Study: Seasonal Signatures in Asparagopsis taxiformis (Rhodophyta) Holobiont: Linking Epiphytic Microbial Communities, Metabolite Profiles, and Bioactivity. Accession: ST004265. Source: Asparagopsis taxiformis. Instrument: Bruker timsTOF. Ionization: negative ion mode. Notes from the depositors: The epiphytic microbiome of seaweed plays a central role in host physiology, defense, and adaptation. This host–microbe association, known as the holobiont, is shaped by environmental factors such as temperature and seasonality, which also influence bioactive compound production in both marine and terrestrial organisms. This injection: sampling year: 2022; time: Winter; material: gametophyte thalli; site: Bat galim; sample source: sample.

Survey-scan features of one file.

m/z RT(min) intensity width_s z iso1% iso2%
222.9252 0.42 4.3e4 7 - - -
224.9230 0.42 4.2e4 5 - - -
286.8387 0.42 4.2e4 5 - - -
284.8408 0.42 2.3e4 5 - - -
288.8365 0.42 2.0e4 5 - - -
180.8423 0.42 1.1e4 8 - - -
178.8444 0.42 9.4e3 8 - - -
274.8226 0.46 1.7e5 5 - - -
177.8696 0.46 1.4e5 5 - - -
160.8431 0.46 1.1e5 7 - - -
175.8717 0.46 7.6e4 5 - - -
179.8677 0.46 7.0e4 5 - - -
272.8245 0.46 6.3e4 5 - - -
162.8411 0.46 5.2e4 7 - - -
158.8451 0.46 5.0e4 7 - - -
100.9881 0.46 1.5e4 10 - - -
380.7143 0.49 1.0e6 13 - - -
182.8251 0.49 1.0e5 7 - - -
344.7630 0.49 7.9e4 5 - - -
342.7650 0.49 7.3e4 5 - - -
276.8365 0.49 6.0e4 7 - - -
180.8271 0.49 5.8e4 7 - - -
184.8230 0.49 5.1e4 7 - - -
222.9074 0.49 4.9e4 7 - - -
284.8230 0.49 4.5e4 5 - - -
296.7596 0.49 4.2e4 7 - - -
220.9095 0.49 4.2e4 7 - - -
390.7509 0.49 3.9e4 5 - - -
238.8760 0.49 3.5e4 5 - - -
228.8136 0.49 3.5e4 7 - - -
230.8113 0.49 3.4e4 7 - - -
274.8388 0.49 3.3e4 7 - - -
294.7621 0.49 3.3e4 7 - - -
278.8343 0.49 3.1e4 7 - - -
340.7670 0.49 2.7e4 5 - - -
218.8890 0.49 2.6e4 5 - - -
348.8212 0.49 2.5e4 7 - - -
282.8254 0.49 2.5e4 5 - - -
199.9928 0.49 2.5e4 7 - - -
201.9908 0.49 2.4e4 7 - - -
286.8215 0.49 2.4e4 5 - - -
160.9649 0.49 2.2e4 8 - - -
240.8332 0.49 2.2e4 5 - - -
392.7491 0.49 2.1e4 7 - - -
292.7648 0.49 2.0e4 5 - - -
194.9124 0.49 1.7e4 19 - - -
268.8954 0.49 1.7e4 7 - - -
192.9144 0.49 1.6e4 19 - - -
240.8732 0.49 1.6e4 5 - - -
270.8439 0.49 1.6e4 9 - - -
342.8287 0.49 1.5e4 7 - - -
350.8189 0.49 1.5e4 7 - - -
346.8236 0.49 1.4e4 7 - - -
247.9794 0.49 1.4e4 5 - - -
300.7555 0.49 1.3e4 7 - - -
150.9225 0.49 1.1e4 9 - - -
184.9279 0.49 1.1e4 7 - - -
148.9243 0.49 1.0e4 11 - - -
340.8310 0.49 9.1e3 7 - - -
268.8455 0.49 9.1e3 7 - - -
178.9175 0.49 8.9e3 9 - - -
172.8432 0.51 1.2e7 7 1 1 49
170.8451 0.51 6.1e6 7 1 1 -
216.8331 0.51 3.9e6 7 1 2 50
126.9050 0.51 3.0e6 9 - - -
112.9857 0.51 2.5e6 7 1 2 -
214.8351 0.51 2.0e6 7 1 2 -
262.8387 0.51 7.7e5 7 - - -
264.8367 0.51 3.8e5 7 - - -
128.8933 0.51 2.7e5 7 - - -
244.8281 0.51 2.1e5 7 - - -
418.7809 0.51 2.0e5 7 1 7 99
242.8302 0.51 1.2e5 7 - - -
246.8260 0.51 1.0e5 7 - - -
416.7830 0.51 7.1e4 7 - - -
422.7771 0.51 6.9e4 7 - - -
130.8907 0.51 6.8e4 7 - - -
292.8145 0.51 6.1e4 7 - - -
252.9003 0.51 6.0e4 7 - - -
290.8164 0.51 5.9e4 7 - - -
308.8269 0.51 5.7e4 7 - - -
250.9022 0.51 5.6e4 7 - - -
486.6685 0.51 5.4e4 7 - - -
434.6736 0.51 5.4e4 7 - - -
466.7669 0.51 5.4e4 9 - - -
310.8251 0.51 5.2e4 7 - - -
538.6632 0.51 5.2e4 7 - - -
488.6662 0.51 5.2e4 7 - - -
206.9124 0.51 5.1e4 9 - - -
204.9145 0.51 4.9e4 9 - - -
220.8297 0.51 4.9e4 5 - - -
158.9758 0.51 4.5e4 7 - - -
414.6837 0.51 4.4e4 7 - - -
324.7544 0.51 4.0e4 7 - - -
326.7523 0.51 3.8e4 7 - - -
298.7573 0.51 3.6e4 7 - - -
218.8488 0.51 3.6e4 7 - - -
484.6703 0.51 3.5e4 7 - - -
436.6717 0.51 3.5e4 7 - - -
540.6621 0.51 3.4e4 7 - - -
